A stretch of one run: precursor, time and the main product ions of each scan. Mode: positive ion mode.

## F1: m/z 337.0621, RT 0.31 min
idx	Mass	relative abundance (%)
1	62.9823	3.6
2	103.9844	1.6
3	132.0034	17.9
4	138.0528	7.1
5	146.0191	6.8
6	160.0349	2.8
7	164.0296	2.6
8	175.0456	8.4
9	178.0089	5.2
10	189.0611	1.5
11	203.0769	15.3
12	204.0246	25.9
13	217.0562	6.9
14	221.0533	1.4
15	221.0879	5.2
16	233.0511	6.4
17	235.0670	1.7
18	247.0670	6.9
19	261.0457	2.8
20	265.0643	1.4
21	279.0567	15.2
22	337.0624	100.0

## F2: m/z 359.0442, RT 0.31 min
idx	Mass	relative abundance (%)
1	62.9822	11.1
2	132.0034	10.2
3	134.0191	5.4
4	138.0529	5.6
5	146.0190	4.2
6	160.0349	2.9
7	189.0614	2.5
8	199.9908	19.8
9	204.0246	14.4
10	226.0066	3.4
11	255.0331	9.2
12	257.0486	8.8
13	269.0489	59.5
14	287.0594	15.9
15	301.0388	13.4
16	315.0540	5.3
17	359.0442	100.0

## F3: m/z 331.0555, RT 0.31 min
idx	Mass	relative abundance (%)
1	56.9653	14.4
2	125.1075	4.8
3	142.0179	2.6
4	144.0332	2.6
5	146.0125	2.4
6	164.0232	3.3
7	172.0279	2.3
8	181.0651	7.3
9	197.0593	2.3
10	199.0756	9.3
11	201.0545	2.7
12	207.0450	2.3
13	213.0551	2.3
14	217.0861	2.3
15	225.0549	31.0
16	243.0656	18.3
17	251.0338	5.4
18	261.0760	3.8
19	269.0449	16.7
20	287.0554	37.4
21	305.0657	6.5
22	331.0536	100.0

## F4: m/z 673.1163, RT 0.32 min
idx	Mass	relative abundance (%)
1	132.0036	4.2
2	199.9909	8.5
3	203.0766	6.1
4	204.0248	8.1
5	315.0804	58.7
6	337.0627	100.0
7	381.0256	28.7

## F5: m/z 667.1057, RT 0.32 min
idx	Mass	relative abundance (%)
1	315.0803	68.3
2	331.0538	21.3
3	375.0156	100.0

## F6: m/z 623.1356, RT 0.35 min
idx	Mass	relative abundance (%)
1	199.0754	6.4
2	225.0555	9.7
3	243.0661	11.3
4	251.0357	4.6
5	269.0446	12.9
6	287.0554	37.8
7	299.1665	4.2
8	305.0670	9.4
9	331.0452	100.0
10	352.4363	4.9

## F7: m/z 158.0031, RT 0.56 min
idx	Mass	relative abundance (%)
1	78.9973	22.7
2	97.0077	47.3
3	106.9921	100.0
4	112.1121	4.5
5	125.0026	95.9

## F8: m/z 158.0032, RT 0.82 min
idx	Mass	relative abundance (%)
1	78.9974	21.4
2	97.0078	46.7
3	106.9921	100.0
4	125.0027	96.7
5	158.0028	4.2

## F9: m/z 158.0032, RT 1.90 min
idx	Mass	relative abundance (%)
1	78.9973	25.7
2	97.0077	46.6
3	106.9921	100.0
4	125.0027	91.5

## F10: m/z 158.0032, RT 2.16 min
idx	Mass	relative abundance (%)
1	78.9974	19.6
2	97.0078	49.1
3	106.9921	90.1
4	125.0027	100.0

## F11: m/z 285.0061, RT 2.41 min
idx	Mass	relative abundance (%)
1	117.0573	13.8
2	143.0733	17.3
3	158.0838	6.6
4	187.0643	4.1
5	197.9731	5.0
6	225.9689	83.2
7	239.0020	4.8
8	267.9794	100.0

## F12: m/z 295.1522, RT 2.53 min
idx	Mass	relative abundance (%)
1	65.9980	6.1
2	81.0701	7.0
3	90.9763	6.8
4	118.1185	6.0
5	237.1084	6.7
6	251.1250	12.5
7	295.1519	100.0

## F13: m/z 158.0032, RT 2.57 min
idx	Mass	relative abundance (%)
1	78.9973	23.3
2	97.0078	47.3
3	106.9921	100.0
4	125.0027	99.5

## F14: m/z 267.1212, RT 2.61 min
idx	Mass	relative abundance (%)
1	99.0438	17.5
2	157.1186	16.5
3	197.0810	48.7
4	267.1212	100.0

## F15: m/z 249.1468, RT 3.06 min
idx	Mass	relative abundance (%)
1	51.9730	5.5
2	124.0249	5.9
3	161.0953	6.6
4	249.1467	100.0

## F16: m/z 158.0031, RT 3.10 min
idx	Mass	relative abundance (%)
1	78.9973	25.9
2	97.0077	49.3
3	106.9920	100.0
4	125.0027	98.5
5	158.0034	4.2

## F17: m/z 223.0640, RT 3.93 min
idx	Mass	relative abundance (%)
1	123.0802	10.7
2	165.1268	18.5
3	181.0863	14.1
4	209.0118	21.4
5	223.0641	100.0

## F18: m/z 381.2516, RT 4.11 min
idx	Mass	relative abundance (%)
1	79.9111	5.3
2	142.0265	11.6
3	240.2318	22.1
4	278.1871	7.2
5	323.2474	25.5
6	381.2516	100.0

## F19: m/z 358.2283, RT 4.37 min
idx	Mass	relative abundance (%)
1	233.9113	4.6
2	313.9516	12.3
3	321.2121	4.9
4	358.2288	100.0

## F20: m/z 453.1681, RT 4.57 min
idx	Mass	relative abundance (%)
1	98.9643	4.9
2	125.8648	5.9
3	313.9540	10.7
4	313.9898	16.8
5	453.1671	100.0

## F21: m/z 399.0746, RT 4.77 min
idx	Mass	relative abundance (%)
1	84.9114	6.5
2	99.1042	6.5
3	105.0336	25.7
4	106.0612	5.2
5	149.0599	100.0
6	160.9913	6.2
7	179.0019	47.0
8	197.0123	96.3
9	215.0229	16.6
10	249.0437	7.5
11	267.0542	44.1
12	314.0260	10.0
13	361.0065	5.6
14	371.0799	32.4
15	399.0755	57.9

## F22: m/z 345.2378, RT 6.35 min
idx	Mass	relative abundance (%)
1	62.9822	65.9
2	80.9766	3.9
3	112.0995	13.0
4	118.8855	4.3
5	123.0416	14.3
6	172.9014	5.1
7	197.0794	6.3
8	302.0204	5.6
9	314.1022	12.1
10	315.8168	4.5
11	336.0291	3.9
12	345.2379	100.0

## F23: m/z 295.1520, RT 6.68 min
idx	Mass	relative abundance (%)
1	95.0858	17.2
2	109.1011	19.5
3	123.0414	29.3
4	123.0806	19.4
5	159.1182	14.7
6	168.0579	16.7
7	207.0992	19.2
8	237.1102	43.2
9	295.1523	100.0

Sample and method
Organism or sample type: Homo sapiens
Acquired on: Q Exactive
Study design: Untargeted LC-MS/MS profiling of plasma from patients with osteoarthritis. The runs are individual patient samples together with pooled QC and blanks, with no comparison groups.
Clinical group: osteoarthritis
Material: plasma
Study: 05122022 Osteoarthritis plasma
Repository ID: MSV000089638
